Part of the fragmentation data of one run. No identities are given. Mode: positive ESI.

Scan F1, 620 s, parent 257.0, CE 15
top (> 50 %) | 113.1 144.2 197.2 253.6
high (20–50 %) | 99.0 101.5 183.0 202.4 217.0 219.0 247.9 249.1

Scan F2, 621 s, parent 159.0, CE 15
top (> 50 %) | 57.8 64.2 71.3 81.1 83.3 83.4 84.7 88.3 89.0 101.0 117.0 124.7 135.4 151.6 159.0
high (20–50 %) | 57.5 62.4 70.3 72.3 74.0 77.0 79.1 89.0 97.0 133.7 133.9 149.0 159.0

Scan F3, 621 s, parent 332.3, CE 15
top (> 50 %) | 332.3
high (20–50 %) | 91.1 138.9 157.0 240.3
mid (5–20 %) | 94.7 123.0 126.1 139.9 159.0 163.6 164.8 165.0 165.3 175.0 181.0 189.0 191.0 195.0 219.0 222.0 240.8 255.3 261.0 261.1 262.4 284.9 311.5

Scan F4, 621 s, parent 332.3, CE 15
top (> 50 %) | 332.3
high (20–50 %) | 138.9 240.3
mid (5–20 %) | 91.1 105.0 123.0 137.0 141.0 159.0 165.0 189.0 219.0 261.0 262.1
low (≤ 5 %) | 65.0 81.1 146.1 157.0 161.0 163.0 187.0 190.0 195.0 216.0 241.3 306.9 316.6 317.4

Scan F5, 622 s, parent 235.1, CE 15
top (> 50 %) | 139.0 188.3
high (20–50 %) | 70.1 103.9 141.3 162.2 181.9 215.0
mid (5–20 %) | 54.8 63.2 69.4 77.5 87.1 89.4 92.9 103.5 109.0 120.1 122.0 125.1 154.0 154.2 155.2 158.2 171.9 187.2 192.0 228.4

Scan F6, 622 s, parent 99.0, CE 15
top (> 50 %) | 50.8 74.3

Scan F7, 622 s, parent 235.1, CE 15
top (> 50 %) | 63.0 70.1 139.0 167.5 169.9 177.1 195.2 219.1 235.1
high (20–50 %) | 123.0 131.0 149.0 167.0 195.0 219.0

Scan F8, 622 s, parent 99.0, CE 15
top (> 50 %) | 66.2

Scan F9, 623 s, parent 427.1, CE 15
top (> 50 %) | 81.5 94.5 104.4 113.1 116.1 132.3 200.9 235.1 308.9 365.7 368.2
high (20–50 %) | 59.7 112.3 132.7 136.3 145.7 163.9 173.9 193.2 217.3 238.9 242.3 247.7 265.6 268.7 410.7 424.9 427.3

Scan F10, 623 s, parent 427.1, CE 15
top (> 50 %) | 107.0 163.3 179.0 218.9 257.1 260.9 261.0 266.9 277.0 324.1 391.0
high (20–50 %) | 118.8 143.1 159.0 198.9 220.1 245.9 271.0 275.1 287.1 289.9 301.3 331.0 359.1 367.0 393.0 415.4 416.8

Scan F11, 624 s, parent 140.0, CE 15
top (> 50 %) | 53.2 66.0 85.3 95.8 104.9 108.3 122.6 129.0
high (20–50 %) | 63.2 71.1 76.4 78.1 90.3 94.3 94.5 99.0 100.1 103.9 111.6 112.6 122.5 132.9 135.4

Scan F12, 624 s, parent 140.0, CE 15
top (> 50 %) | 69.6 117.3

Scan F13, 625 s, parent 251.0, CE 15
top (> 50 %) | 71.9 88.9 98.1 101.0 113.1 118.6 138.1 182.3 237.5
high (20–50 %) | 64.3 67.1 68.5 70.4 78.4 109.3 112.9 114.1 119.6 123.0 153.9 157.0 159.0 191.1 201.3 222.1 227.6 244.6 249.3

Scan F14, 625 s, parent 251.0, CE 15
top (> 50 %) | 50.0 92.5 118.8 125.1 145.0 169.1 183.5
high (20–50 %) | 55.5 68.4 79.0 86.7 89.8 100.8 112.9 118.1 138.9 154.9 166.1 176.9 183.1

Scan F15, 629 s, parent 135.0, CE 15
top (> 50 %) | 53.7 63.0 63.6 85.6 87.0 88.0 112.3 113.5 118.8 127.0
high (20–50 %) | 55.6 55.6 57.9 83.4 92.0 97.0 98.1 100.1 100.5 109.0 109.1 113.4 113.7 117.8 127.0 129.7 130.4 131.4

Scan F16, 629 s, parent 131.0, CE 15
top (> 50 %) | 79.0 113.0
high (20–50 %) | 66.9 113.0 114.2 116.3

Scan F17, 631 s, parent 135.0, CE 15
top (> 50 %) | 68.9

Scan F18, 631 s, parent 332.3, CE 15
top (> 50 %) | 138.9 240.3 332.3
high (20–50 %) | 163.0
mid (5–20 %) | 91.1 123.0 141.0 157.0 161.0 165.0 168.6 179.0 187.0 191.0 191.0 195.0 201.0 203.0 219.0 226.0 241.3 252.4 261.1 261.1 264.9
low (≤ 5 %) | 79.0 159.0 175.0

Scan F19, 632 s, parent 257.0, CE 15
top (> 50 %) | 99.0 124.0 125.1 139.0 182.1 226.5
high (20–50 %) | 94.6 131.1 132.9 140.1 159.0 160.9 196.1 250.0

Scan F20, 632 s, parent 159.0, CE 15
top (> 50 %) | 79.0 113.0 117.0
high (20–50 %) | 63.0 67.1 80.6 87.0 89.0 106.0 120.2 133.1 159.0 159.0
mid (5–20 %) | 76.9 99.0

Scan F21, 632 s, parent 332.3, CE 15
top (> 50 %) | 138.9 240.3 332.3
high (20–50 %) | 159.0 165.0 195.0 219.0 241.3
mid (5–20 %) | 79.1 85.0 87.1 91.1 92.1 123.0 123.0 123.1 157.0 166.9 179.0 179.0 181.0 191.0 201.0 203.0 205.0 215.0 241.3 261.1

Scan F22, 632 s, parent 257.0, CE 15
top (> 50 %) | 97.1 99.0 138.9 151.1 176.9 177.0 190.1 197.7
high (20–50 %) | 55.0 84.1 138.9 140.0 158.0 160.9 172.1

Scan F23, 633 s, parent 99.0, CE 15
top (> 50 %) | 64.8 81.0 93.3 96.0
high (20–50 %) | 52.9 53.1 54.5 56.1 56.5 58.0 59.2 70.4 75.2 78.3 84.0 87.5

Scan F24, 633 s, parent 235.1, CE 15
top (> 50 %) | 107.3 139.0
high (20–50 %) | 61.5 77.9 81.4 111.8 117.0 120.9 121.1 123.4 130.6 135.0 157.0 159.0 160.0 162.9 179.1 209.8
mid (5–20 %) | 65.0 101.9 108.0 120.9 132.1 134.1 138.9 163.1 198.4 235.0

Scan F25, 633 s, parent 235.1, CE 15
top (> 50 %) | 138.9 177.1 195.0 235.1
high (20–50 %) | 111.0 119.3 123.0 131.0 165.0 180.6 214.0
mid (5–20 %) | 159.3 175.0 232.2

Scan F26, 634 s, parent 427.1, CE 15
top (> 50 %) | 73.5 170.9 236.2 238.1 254.3 330.4 339.8 369.5 399.3 412.8
high (20–50 %) | 50.4 54.6 55.7 72.4 80.5 118.9 132.3 139.8 154.6 154.9 187.8 200.7 237.1 285.4 317.0 326.8 342.5 364.1

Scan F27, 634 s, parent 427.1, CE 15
top (> 50 %) | 184.0 199.8 333.5
high (20–50 %) | 76.0 79.0 84.1 98.0 110.1 111.1 130.1 174.2 178.5 204.1 205.6 206.9 214.7 215.1 220.7 238.1 275.7 290.4 304.3 325.2 328.2 338.9 385.5 392.0 427.4

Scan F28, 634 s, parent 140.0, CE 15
top (> 50 %) | 64.0 75.3 79.9 87.4 91.1 93.1 118.1 119.1 121.4 123.5
high (20–50 %) | 52.9 59.3 66.7 67.3 69.3 74.3 79.8 85.5 87.5 97.1 99.8 101.4 103.9 111.5 115.1 117.1 124.8

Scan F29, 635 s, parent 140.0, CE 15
top (> 50 %) | 65.4 71.7 128.8
high (20–50 %) | 100.0 135.4

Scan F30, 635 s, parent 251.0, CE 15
top (> 50 %) | 54.2 55.1 65.3 79.1 136.8 139.0 141.0 157.0 171.1 196.6 211.0 213.2 233.7
high (20–50 %) | 51.9 61.3 64.2 118.0 121.4 122.5 129.5 129.6 138.9 146.2 162.6 164.0 171.3 185.6 220.3

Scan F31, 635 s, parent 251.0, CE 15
top (> 50 %) | 155.1 173.4 233.2 235.1 246.6
high (20–50 %) | 78.8 102.3 102.9 111.8 112.9 118.8 138.9 163.3 168.6 202.1 207.7 210.9 211.9 219.3 222.9 249.1

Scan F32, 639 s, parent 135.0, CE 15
top (> 50 %) | 58.0 58.3 63.7 70.5 73.8 77.6 89.6 99.2 101.7 109.5 129.3
high (20–50 %) | 53.1 54.8 57.2 70.9 84.4 85.2 107.1 116.0 124.1 127.7 128.3 135.0
mid (5–20 %) | 84.0 111.0

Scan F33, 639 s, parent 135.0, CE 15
top (> 50 %) | 118.1 135.0

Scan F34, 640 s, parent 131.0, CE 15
top (> 50 %) | 58.7 59.7
high (20–50 %) | 53.4 56.6 65.0 74.3 78.1 89.2 90.7 92.2 93.2 94.9 95.4 104.2 106.7 110.0 111.3 113.6 114.0 116.3
mid (5–20 %) | 94.0 131.2

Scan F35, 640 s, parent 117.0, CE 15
top (> 50 %) | 96.9

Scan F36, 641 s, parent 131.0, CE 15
top (> 50 %) | 96.1
high (20–50 %) | 104.0

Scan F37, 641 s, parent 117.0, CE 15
top (> 50 %) | 90.8

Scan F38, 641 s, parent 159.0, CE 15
top (> 50 %) | 77.6 117.0 119.0
high (20–50 %) | 54.5 66.2 81.1 83.2 87.0 88.7 91.1 100.0 105.9 113.0 113.2 113.8 115.0 118.6 124.9 126.8 126.9 127.2 136.0 141.0 143.2 146.8
mid (5–20 %) | 81.7 101.0 135.0

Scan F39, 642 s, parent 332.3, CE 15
top (> 50 %) | 332.3
high (20–50 %) | 91.1 138.9 157.0 219.0 240.3 241.3
mid (5–20 %) | 103.0 123.0 139.9 147.0 159.0 165.0 177.0 177.7 191.0 195.0 219.0 221.0 237.0 251.0 256.7 261.1 272.7
low (≤ 5 %) | 164.0 201.0 218.9 261.0

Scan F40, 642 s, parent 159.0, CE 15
top (> 50 %) | 52.9 84.0 101.0 111.0 115.0 125.0 147.0
high (20–50 %) | 63.0 63.8 79.1 87.0 117.0 118.6 127.0 141.0 143.0 159.0 159.0 159.3

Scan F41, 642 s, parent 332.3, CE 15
top (> 50 %) | 332.3
high (20–50 %) | 138.9 219.0 240.3
mid (5–20 %) | 81.1 91.1 123.0 141.0 159.0 159.0 163.0 173.0 177.0 195.0 201.0 202.0 241.3 261.1 315.8 317.1
low (≤ 5 %) | 107.2 113.0 120.9 167.0 189.2 231.0 251.2 273.0

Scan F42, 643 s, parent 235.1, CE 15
top (> 50 %) | 59.6 60.8 73.8 74.9 79.0 117.0 138.9 159.0 164.4 186.0 200.5 202.7
high (20–50 %) | 56.1 62.8 89.9 91.2 92.3 92.8 99.3 112.9 114.5 117.8 118.1 119.9 128.8 165.3 218.6 220.8

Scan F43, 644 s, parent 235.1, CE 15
top (> 50 %) | 135.9 138.9 139.0
high (20–50 %) | 79.0 98.0 117.0 146.1 157.0 164.1 235.1
mid (5–20 %) | 97.5 165.0

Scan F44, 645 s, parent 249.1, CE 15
top (> 50 %) | 59.1 69.0 72.0 78.1 103.3 105.8 163.7 249.1
high (20–50 %) | 62.2 63.4 64.6 65.5 72.6 79.9 80.9 81.6 85.6 109.9 126.0 133.2 133.9 137.5 142.9 173.0 180.5 211.0 222.5 236.1

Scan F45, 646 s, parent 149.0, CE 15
top (> 50 %) | 55.5 135.0
high (20–50 %) | 63.0 101.7 125.3 149.0

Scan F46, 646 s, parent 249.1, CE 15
top (> 50 %) | 101.1 123.0 166.1 169.5 175.5 213.8 249.1
high (20–50 %) | 79.1

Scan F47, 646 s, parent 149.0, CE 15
top (> 50 %) | 66.3 77.0 89.0 114.1

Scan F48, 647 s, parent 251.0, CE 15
top (> 50 %) | 71.5 73.5 81.4 84.8 104.7 116.4 139.0 147.5 150.5 170.1 190.9 202.6 202.7 231.0 247.4
high (20–50 %) | 55.5 58.8 71.9 71.9 73.6 76.5 81.0 89.7 120.0 157.0 157.1 163.0 174.2

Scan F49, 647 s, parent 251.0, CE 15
top (> 50 %) | 103.0 126.6 138.9 145.7 149.0 157.3 200.5 217.9 219.8
high (20–50 %) | 51.0 106.1 137.8 142.8 172.3 210.5 224.8 248.2 248.9 249.1

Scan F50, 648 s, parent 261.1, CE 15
top (> 50 %) | 54.7 75.2 170.0 217.1
high (20–50 %) | 50.4 65.9 72.6 76.1 83.9 92.7 99.0 105.8 121.6 122.9 128.7 136.5 138.9 139.7 154.0 186.0 189.7 192.0 195.1 224.5 237.6 247.1 253.0 259.3

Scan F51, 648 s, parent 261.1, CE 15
top (> 50 %) | 123.0 138.3 143.1 143.8 147.0 149.1 149.7 153.8 185.3 218.0 227.2
high (20–50 %) | 69.0 81.1 100.0 105.2 113.0 115.1 164.3 173.0 177.0 200.1

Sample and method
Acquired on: Waters SYNAPT G2-S
